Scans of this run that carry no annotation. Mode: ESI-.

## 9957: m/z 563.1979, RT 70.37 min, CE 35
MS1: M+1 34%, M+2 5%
质荷比	相对强度
547.2761	100
513.2225	11
546.4195	9
531.3396	9
521.2933	6
447.2077	6
487.2876	4
520.3748	3
503.4062	3
469.2437	3
443.3757	2

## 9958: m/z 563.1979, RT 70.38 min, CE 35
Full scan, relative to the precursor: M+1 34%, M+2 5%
质荷比	相对强度
546.2242	100
545.2278	51
520.2358	46
519.2659	38
486.3420	32
485.2440	22
502.3366	15
501.2103	10
269.1722	9
529.1819	8
392.3133	8
530.2977	6
512.3041	6
391.1764	6
444.3154	5
511.1896	5
424.3344	5
476.3076	4
441.0060	4
442.4545	4
358.3587	3
398.3425	3
423.2005	3
357.3314	3
475.3599	3
432.3548	3
270.1364	3
431.2479	3

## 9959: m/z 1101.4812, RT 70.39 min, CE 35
质荷比	相对强度
963.6338	100
561.4470	48

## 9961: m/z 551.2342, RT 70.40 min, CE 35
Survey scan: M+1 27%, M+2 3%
质荷比	相对强度
309.0745	100
291.1038	53
257.1573	41
507.3896	13
517.3173	12
499.3380	11
473.2333	10
343.0505	8
181.0764	7
533.3256	7
455.5043	7
213.0698	5
275.0100	5
317.2424	5
421.1352	4
351.0936	3
238.9274	3
385.3166	3
160.9447	3
169.1540	2
273.1917	2

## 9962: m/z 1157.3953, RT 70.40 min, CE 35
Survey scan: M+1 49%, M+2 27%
质荷比	相对强度
604.1975	100
362.0036	49
605.2020	39
915.2626	36
914.0051	31
363.1447	29
1138.5840	20
1026.3645	19
1139.5322	14
606.2015	13
586.7837	8
897.2736	8
765.0654	6
516.1915	5
672.1186	5
1027.2874	5
607.2966	4
585.7142	4
593.0433	4
739.5084	4
882.7605	4
477.5267	4
485.1217	3
871.2954	3
785.5594	2
343.1743	2

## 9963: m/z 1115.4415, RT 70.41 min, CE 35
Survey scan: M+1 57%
质荷比	相对强度
1098.8267	100
479.2990	85
1097.3633	76
946.6322	62
878.2993	49

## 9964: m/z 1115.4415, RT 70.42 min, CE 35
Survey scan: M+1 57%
质荷比	相对强度
1099.2798	100
1073.3359	60
634.9929	41
919.9064	32
883.3783	28
939.6014	25
719.4095	24
806.5908	19
773.5696	10
949.5312	8

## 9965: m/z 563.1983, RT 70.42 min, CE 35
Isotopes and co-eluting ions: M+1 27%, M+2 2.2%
质荷比	相对强度
546.2431	100
545.2978	51
520.3190	40
519.2193	29
486.3313	25
502.3244	19
485.2378	17
530.2654	12
391.2267	8
512.1717	8
442.3950	8
501.2020	7
392.2430	7
441.1757	7
268.9045	7
270.1611	6
529.2957	6
468.2782	5
476.3403	5
475.2568	5
373.1193	4
423.9368	3
374.2325	3
467.5137	3
410.3986	3
383.3119	3
443.2032	3
339.2869	3

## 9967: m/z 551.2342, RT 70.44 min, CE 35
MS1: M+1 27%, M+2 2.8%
质荷比	相对强度
309.1346	100
291.0297	54
257.0609	45
507.3063	13
517.2276	13
455.3115	9
473.4108	8
343.1935	8
533.2899	7
181.0791	7
275.1940	6
213.0348	5
499.3931	5
385.3057	4
351.3351	3
387.4022	3
421.2001	2
317.2897	2
273.1974	2
160.9849	2
239.1422	2
173.0548	2

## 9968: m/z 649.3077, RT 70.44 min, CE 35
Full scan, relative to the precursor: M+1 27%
质荷比	相对强度
275.1829	100
257.1472	29
373.2441	24
309.1145	7
274.2380	6
213.1403	5

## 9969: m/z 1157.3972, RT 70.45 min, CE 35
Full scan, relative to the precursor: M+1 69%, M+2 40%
质荷比	相对强度
361.8512	100
604.0759	84
605.1106	56
915.2029	49
362.9561	28
914.1436	13
1139.2035	12
1095.5461	8
895.3124	8
606.2211	7
1138.0647	6
420.2712	6
460.1588	5
640.4360	5
448.2748	4
1027.6179	4
831.3463	4
427.6770	4
562.2961	4
712.3381	4
855.7684	3
458.8086	3
897.2230	3
462.3887	3
479.4235	3
864.1686	3
672.8613	3
586.3035	2

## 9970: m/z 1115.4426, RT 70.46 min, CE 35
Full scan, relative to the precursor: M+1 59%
质荷比	相对强度
1072.6870	100
655.5469	65
1098.4125	34
813.5502	32
1024.3595	31
850.3417	23
1054.3413	15

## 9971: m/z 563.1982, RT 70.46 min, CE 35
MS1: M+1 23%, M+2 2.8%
质荷比	相对强度
547.2964	100
513.3123	16
531.3679	15
546.6313	10
521.3193	9
447.1667	8
443.2131	7
469.3327	4
503.1137	3
384.8933	3
403.2824	2
455.0076	2

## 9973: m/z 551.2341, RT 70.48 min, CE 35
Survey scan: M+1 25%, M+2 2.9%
质荷比	相对强度
309.2113	100
257.0541	49
291.1754	47
507.3120	13
343.0077	13
473.3935	11
533.3970	9
517.2676	9
499.3891	8
455.3575	8
351.2664	6
275.1646	6
385.2580	5
180.9604	4
213.1291	4
160.9426	3
293.0154	3
238.9643	3
169.1206	3
421.1647	3
172.9742	3
317.2996	2
273.1297	2
256.1457	2
387.4182	2
411.2507	2

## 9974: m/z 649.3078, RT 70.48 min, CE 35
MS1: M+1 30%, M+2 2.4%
质荷比	相对强度
275.1649	100
373.3312	26
257.0779	21
274.0668	13
213.1223	5
256.2419	4
605.1624	3
309.2347	3

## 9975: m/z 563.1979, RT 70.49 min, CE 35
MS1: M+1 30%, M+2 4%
质荷比	相对强度
546.3014	100
520.2290	38
269.9967	35
269.0118	27
432.2018	22
502.3010	18
545.3375	17
486.3117	16
530.2504	14
512.4730	13
373.1285	13
455.3727	10
517.9451	9
418.3010	9
484.0198	9
366.3180	8
255.0266	8
410.4253	8
442.2175	7
529.1580	7
391.8922	7
414.5054	7
441.0186	6
468.3876	6
239.1439	5
476.5035	5
511.2971	5
305.7867	5

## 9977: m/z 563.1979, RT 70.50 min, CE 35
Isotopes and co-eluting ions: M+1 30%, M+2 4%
质荷比	相对强度
547.2567	100
531.3157	27
513.3701	19
487.3196	6
443.3190	5
521.2735	4
269.1315	4
469.1409	4
393.4782	4
385.2468	4
271.1609	4
477.2313	3
503.3910	3

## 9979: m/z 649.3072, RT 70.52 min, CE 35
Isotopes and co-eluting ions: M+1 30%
质荷比	相对强度
275.0828	100
373.3005	27
257.1422	23
274.0670	12
213.0586	6
309.1096	3
256.1704	2

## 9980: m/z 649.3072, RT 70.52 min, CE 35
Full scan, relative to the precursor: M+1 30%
质荷比	相对强度
275.0619	100
276.0741	23
257.1021	19
373.2819	16
374.4154	10
309.1093	5
258.1672	4
213.1162	3

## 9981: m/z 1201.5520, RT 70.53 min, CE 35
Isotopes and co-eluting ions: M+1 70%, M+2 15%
质荷比	相对强度
1156.8738	100
1007.4666	66
827.0869	41
1063.3799	37
783.3738	30
1157.6484	28
959.1946	27
880.4044	26
1165.2561	17

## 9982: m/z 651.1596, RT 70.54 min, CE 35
质荷比	相对强度
275.0386	100
276.1479	38
257.0402	20
374.3213	19
258.1561	9
373.3002	8
375.3625	7
309.1722	3
277.1229	3
213.0229	3
520.2203	2

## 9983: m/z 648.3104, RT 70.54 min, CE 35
质荷比	相对强度
274.0826	100
373.3660	18
256.0982	17
276.1621	6
275.2078	4
211.9487	4
552.3536	3
309.1373	3
372.1842	3
617.1100	3
563.2715	2

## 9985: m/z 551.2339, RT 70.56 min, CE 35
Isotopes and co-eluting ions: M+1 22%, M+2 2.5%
质荷比	相对强度
309.1373	100
291.1741	48
310.1838	46
257.0799	43
518.3510	41
292.1691	28
508.4047	28
534.4153	28
474.4310	24
456.2813	22
533.1430	22
257.9864	21
500.3680	21
385.1893	16
517.3848	15
276.0547	12
455.3160	11
499.5115	11
507.3221	10
386.2603	9
317.0861	8
344.3336	8
388.3691	8
275.1962	8
473.4122	8
422.1277	7
256.1964	7
239.0960	6

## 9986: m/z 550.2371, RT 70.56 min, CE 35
质荷比	相对强度
404.2675	100
521.4647	86
256.2496	16
477.9728	15

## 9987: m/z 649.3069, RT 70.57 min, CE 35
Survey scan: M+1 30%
质荷比	相对强度
275.0470	100
257.0399	20
373.2605	17
276.1752	14
374.2781	9
309.0576	5
258.1897	4
213.1265	4

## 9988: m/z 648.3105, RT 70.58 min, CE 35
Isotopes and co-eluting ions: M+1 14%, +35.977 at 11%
质荷比	相对强度
274.1454	100
256.1305	26
373.4138	19
275.2631	11
212.0339	4
308.1988	4
631.2670	3
601.8847	3
587.4734	2
558.3550	2
471.4756	2
630.1758	2
588.3243	2

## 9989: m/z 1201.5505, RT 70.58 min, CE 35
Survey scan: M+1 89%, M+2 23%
质荷比	相对强度
1143.6511	100
1183.4084	95
545.8220	89
927.7355	57
1113.1903	46
946.8701	45
1023.2133	45
1176.4564	43
1071.4030	36
1063.4622	28
496.8992	10

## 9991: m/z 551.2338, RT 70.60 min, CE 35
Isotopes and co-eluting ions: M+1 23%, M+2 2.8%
质荷比	相对强度
309.1354	100
291.1528	49
310.2420	39
257.0153	30
292.1096	27
518.3586	27
508.3626	23
534.1692	17
258.1913	16
533.3071	13
474.4660	13
456.3691	13
455.3320	11
275.1371	11
516.9171	10
343.1218	10
499.3278	8
344.1776	8
385.1139	8
500.3096	8
213.1714	7
430.3344	5
351.2156	5
370.4407	4
507.4313	4
517.7471	4
181.1300	4
386.3866	4

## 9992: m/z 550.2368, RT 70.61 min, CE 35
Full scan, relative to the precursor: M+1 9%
质荷比	相对强度
514.6237	100
453.3765	58
462.0944	40
454.4832	35
532.2800	32
244.1367	32
506.8238	26
529.9724	25
256.2885	19

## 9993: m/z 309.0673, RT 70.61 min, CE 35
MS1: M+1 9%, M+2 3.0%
质荷比	相对强度
275.1935	100
257.0332	99
291.1841	68
145.0211	12
161.0244	12
128.9461	9
179.0396	8
181.0487	7
213.1003	5
215.0268	3
274.2493	3
245.1205	2

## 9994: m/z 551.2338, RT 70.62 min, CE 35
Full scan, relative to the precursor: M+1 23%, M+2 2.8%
质荷比	相对强度
311.2107	100
519.3343	98
509.3280	47
293.1287	32
309.0939	28
310.1447	25
257.1344	24
291.2787	20
501.4551	20
457.2271	18
535.4261	15
258.2594	13
292.1567	13
521.3852	11
473.5452	11
259.1995	10
431.0079	10
317.2977	9
353.2144	9
534.7719	9
507.3321	8
277.1940	8
387.4553	8
517.1970	7
275.0732	7
195.1958	7
319.2255	6
475.3025	6

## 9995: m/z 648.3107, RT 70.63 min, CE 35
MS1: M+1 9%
质荷比	相对强度
274.1107	100
373.3595	29
256.1303	21
275.2288	13
308.1445	9
471.4449	5
212.1974	4
607.5006	3
604.8368	2
276.1292	2

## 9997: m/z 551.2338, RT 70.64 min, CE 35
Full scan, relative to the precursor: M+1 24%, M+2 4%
质荷比	相对强度
309.1089	100
310.1363	53
291.0346	53
257.0818	40
292.0466	31
518.4334	25
508.4141	20
258.1457	19
474.3582	12
456.2372	11
275.1792	11
533.7388	11
455.3367	10
500.2503	10
517.2289	8
193.0926	7
385.3110	7
181.1686	7
534.4861	7
213.1306	7
499.4246	6
421.2226	6
430.5115	5
507.6168	5
318.3173	5
344.3600	5
276.1859	5
343.2585	5

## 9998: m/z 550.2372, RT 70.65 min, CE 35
质荷比	相对强度
516.3931	100
201.9673	89
514.3383	82
207.1590	71
541.6375	66
278.3122	46
532.0629	45
498.0975	36
473.5350	34
219.9837	28
534.7356	28
256.2161	18
474.3016	13

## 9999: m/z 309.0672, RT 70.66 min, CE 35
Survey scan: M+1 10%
质荷比	相对强度
275.1602	100
257.1308	93
291.0689	78
161.0326	11
145.0215	10
179.0617	10
128.9817	9
180.9789	8
274.2723	6
290.2513	5
213.1179	5
264.9923	2
214.9179	2

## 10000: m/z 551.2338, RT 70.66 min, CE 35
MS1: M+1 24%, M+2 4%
质荷比	相对强度
519.4245	100
311.0886	43
293.0995	42
310.1449	30
257.1604	26
457.1397	23
509.2437	21
309.1751	19
535.2890	18
518.5195	13
275.0989	12
516.9332	12
292.0485	12
387.2631	11
501.3904	10
405.2931	10
473.4405	9
508.3776	8
534.3051	8
344.9120	7
483.2910	7
523.2090	7
499.4907	7
411.3575	6
181.0580	5
493.4157	5
475.5015	5
414.2672	5

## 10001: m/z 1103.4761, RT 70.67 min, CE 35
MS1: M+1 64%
质荷比	相对强度
1085.3674	100
965.2769	71
1033.4791	64
961.4088	42
1041.1335	38
923.5554	36
907.4773	31
1060.0652	26
1073.8762	17
925.7201	16
1056.6790	15
1067.0576	14
889.6323	14
589.3112	13
1081.4679	10
523.5790	10
1080.0718	8
927.3800	8
893.2225	6

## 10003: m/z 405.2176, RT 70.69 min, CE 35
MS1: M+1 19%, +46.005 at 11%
质荷比	相对强度
361.2669	100
277.2921	5
359.2565	5
257.1553	4
205.1754	4
343.2940	3
387.2449	2

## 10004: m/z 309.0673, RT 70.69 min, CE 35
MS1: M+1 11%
质荷比	相对强度
257.0071	100
275.0779	99
291.1432	72
180.9180	13
161.0107	11
144.9561	10
129.0316	9
213.0823	7
178.9810	6
215.0859	3
265.0188	3
273.9286	3
229.2379	2

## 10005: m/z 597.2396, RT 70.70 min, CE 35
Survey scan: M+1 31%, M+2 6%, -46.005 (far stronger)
质荷比	相对强度
553.2989	100
519.3692	16
521.3931	8
579.2996	2

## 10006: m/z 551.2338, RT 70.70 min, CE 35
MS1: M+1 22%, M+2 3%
质荷比	相对强度
519.2675	100
311.1908	21
293.1077	10
257.1281	10
535.2744	9
501.4851	9
457.3870	8
309.2313	7
517.2958	7
509.4473	7
291.2012	6
475.3751	6
259.2408	6
310.3223	5
443.3579	4
405.3768	4
221.8952	4
213.0516	3
292.0679	3
387.1107	3
275.1369	2
369.1393	2
499.3249	2
415.4957	2

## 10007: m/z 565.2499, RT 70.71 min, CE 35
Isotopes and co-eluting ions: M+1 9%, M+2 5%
质荷比	相对强度
547.2982	100
469.3951	40
531.4087	40
323.2379	38
487.4200	38
521.3780	31
485.2803	25
519.2803	23
513.3795	23
271.2473	22
270.2721	20
503.2817	19
275.0328	16
415.2925	15
313.2047	12
357.2847	12
232.1443	12
432.3337	11
550.0103	11
305.2617	11
447.2682	10
433.2461	10
367.4286	9
347.1385	9
399.4392	9
545.1756	8
269.0540	8
445.1548	8

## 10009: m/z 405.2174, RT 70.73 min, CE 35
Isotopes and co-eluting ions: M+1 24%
质荷比	相对强度
361.2776	100
359.2393	7
277.3166	6
205.2173	4
343.2845	3
257.2474	3
231.2503	2
154.9455	2
259.2711	2

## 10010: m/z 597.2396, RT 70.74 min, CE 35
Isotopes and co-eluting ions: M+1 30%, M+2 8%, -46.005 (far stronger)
质荷比	相对强度
553.3397	100
519.2719	17
521.3222	7
552.6623	7

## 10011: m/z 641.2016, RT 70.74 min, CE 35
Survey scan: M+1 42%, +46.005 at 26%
质荷比	相对强度
503.2341	100
313.2433	4
623.0778	4
505.2230	2

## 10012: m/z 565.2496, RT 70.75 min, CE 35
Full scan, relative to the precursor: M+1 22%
质荷比	相对强度
547.3726	100
323.2208	58
521.2887	50
271.1728	33
469.3178	30
305.1769	27
531.5079	27
513.5001	23
447.3105	19
269.2461	13
445.1259	11
503.4935	11
288.9757	10
443.2590	9
275.1908	9
198.9197	8
389.3739	8
293.1220	8
367.4009	7
329.2828	7
529.3155	6
253.0950	6
227.1000	5
556.3883	5
542.9778	5
461.1147	5
544.9691	5
315.0443	5

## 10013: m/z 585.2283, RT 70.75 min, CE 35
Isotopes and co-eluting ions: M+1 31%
质荷比	相对强度
541.3570	100
497.2863	59
540.7390	19
361.4340	3
567.2729	3

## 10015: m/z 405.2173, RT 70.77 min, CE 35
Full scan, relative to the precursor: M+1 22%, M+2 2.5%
质荷比	相对强度
361.2550	100
359.3040	6
277.2105	6
343.3986	4
205.2034	4
231.2629	3
275.2451	3
257.2347	2
155.1057	2

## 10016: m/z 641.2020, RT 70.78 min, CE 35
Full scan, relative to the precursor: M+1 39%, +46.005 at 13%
质荷比	相对强度
503.2291	100
313.1960	9
505.0963	4
623.3342	4
433.3726	3
485.2377	2
545.4292	2

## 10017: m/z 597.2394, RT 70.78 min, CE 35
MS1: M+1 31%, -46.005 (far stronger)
质荷比	相对强度
553.3480	100
519.3307	22
521.2566	11
487.2180	2

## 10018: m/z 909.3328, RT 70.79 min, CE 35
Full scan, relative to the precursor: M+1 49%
质荷比	相对强度
713.3505	100
861.5267	9
767.3477	8
891.2644	4
733.4035	2
727.3714	2

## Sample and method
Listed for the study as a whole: Petroselinum crispum, blank sample
MS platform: LTQ-FT (Thermo Fisher Scientific)
This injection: tissue: root; organism: Petroselinum crispum; treatment: cultivation shelf grown, 15N labeled
Data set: LC-MS analysis of parsley
Accession: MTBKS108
